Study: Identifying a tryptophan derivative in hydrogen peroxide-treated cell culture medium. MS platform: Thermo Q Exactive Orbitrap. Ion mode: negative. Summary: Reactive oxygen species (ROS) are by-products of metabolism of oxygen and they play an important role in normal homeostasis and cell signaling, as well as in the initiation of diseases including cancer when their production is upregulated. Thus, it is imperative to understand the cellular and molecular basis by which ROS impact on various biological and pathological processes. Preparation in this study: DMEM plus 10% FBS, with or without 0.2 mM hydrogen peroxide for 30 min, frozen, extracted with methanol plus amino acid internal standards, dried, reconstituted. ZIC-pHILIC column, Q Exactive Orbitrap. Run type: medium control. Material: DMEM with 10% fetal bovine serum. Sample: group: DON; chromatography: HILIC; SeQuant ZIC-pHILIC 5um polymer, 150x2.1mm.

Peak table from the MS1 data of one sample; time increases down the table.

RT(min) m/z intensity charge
3.34 229.108 8.1e4 -
3.34 220.098 7.9e4 -
3.34 127.075 7.5e4 -
3.34 301.121 7.3e4 -
3.34 241.108 6.8e4 -
3.34 243.124 5.4e4 -
3.34 84.044 4.6e4 -
3.34 263.140 4.5e4 -
3.34 197.060 3.9e4 -
3.34 340.224 3.9e4 -
3.34 146.048 2.7e4 -
3.37 215.092 2.2e5 -
3.37 157.086 2.1e5 -
3.37 129.081 2.0e5 -
3.37 163.076 1.8e5 -
3.37 165.055 1.5e5 -
3.37 199.097 1.3e5 -
3.37 149.060 1.3e5 -
3.37 263.150 1.3e5 -
3.37 237.124 1.2e5 -
3.37 174.055 1.2e5 -
3.37 229.155 1.2e5 -
3.37 175.097 1.1e5 -
3.37 231.124 1.1e5 -
3.37 187.097 9.3e4 -
3.37 189.113 9.2e4 -
3.37 259.119 8.1e4 -
3.37 261.134 7.8e4 -
3.37 205.108 7.0e4 -
3.37 154.086 6.6e4 -
3.37 169.086 6.2e4 -
3.37 155.118 6.2e4 -
3.37 174.059 6.2e4 -
3.37 196.025 5.8e4 -
3.37 213.077 5.7e4 -
3.37 273.135 5.3e4 -
3.37 227.092 5.1e4 -
3.37 138.055 4.3e4 -
3.37 139.070 3.4e4 -
3.37 123.038 3.1e4 -
3.37 163.039 3.0e4 -
3.37 231.087 2.7e4 -
3.40 279.033 1.1e5 -
3.40 217.108 8.8e4 -
3.40 218.045 8.2e4 -
3.40 277.129 6.7e4 -
3.40 289.129 4.6e4 -
3.43 199.061 1.2e5 -
3.43 178.026 6.4e4 -
3.43 85.998 3.2e4 -
3.46 226.018 5.4e4 -
3.48 155.070 2.1e5 -
3.48 215.068 6.7e4 -
3.48 177.041 5.9e4 -
3.48 240.089 4.9e4 -
3.48 190.081 4.4e4 -
3.48 102.055 3.8e4 -
3.48 69.837 3.4e4 -
3.48 294.111 3.0e4 -
3.51 112.897 1.4e5 -
3.51 169.097 1.1e5 -
3.51 357.062 8.4e4 -
3.51 116.928 7.2e4 -
3.51 112.875 3.9e4 -
3.51 283.119 3.6e4 -
3.51 170.996 3.6e4 -
3.51 78.294 3.3e4 -
3.51 100.565 3.2e4 -
3.54 113.318 6.2e4 -
3.54 353.545 5.4e4 -
3.54 168.049 5.4e4 -
3.54 112.653 5.0e4 -
3.54 116.071 4.7e4 -
3.54 186.999 4.4e4 -
3.54 194.018 3.7e4 -
3.54 101.023 2.7e4 -
3.56 185.083 1.5e5 -
3.56 155.035 1.2e5 -
3.56 197.083 6.6e4 -
3.56 123.030 6.5e4 -
3.56 628.519 6.1e4 -
3.56 461.771 6.0e4 -
3.56 267.100 5.7e4 -
3.56 203.076 4.9e4 -
3.56 222.078 4.8e4 -
3.56 279.345 4.8e4 -
3.56 226.109 4.7e4 -
3.56 120.043 4.6e4 -
3.56 226.271 4.5e4 -
3.56 178.081 4.2e4 -
3.56 186.041 4.0e4 -
3.56 234.099 3.8e4 -
3.58 106.020 2.5e5 -
3.58 117.019 1.3e5 -
3.58 178.023 1.1e5 -
3.58 132.039 1.0e5 -
3.58 107.015 1.0e5 -
3.58 113.315 8.2e4 -
3.58 112.655 7.9e4 -
3.58 166.957 7.3e4 -
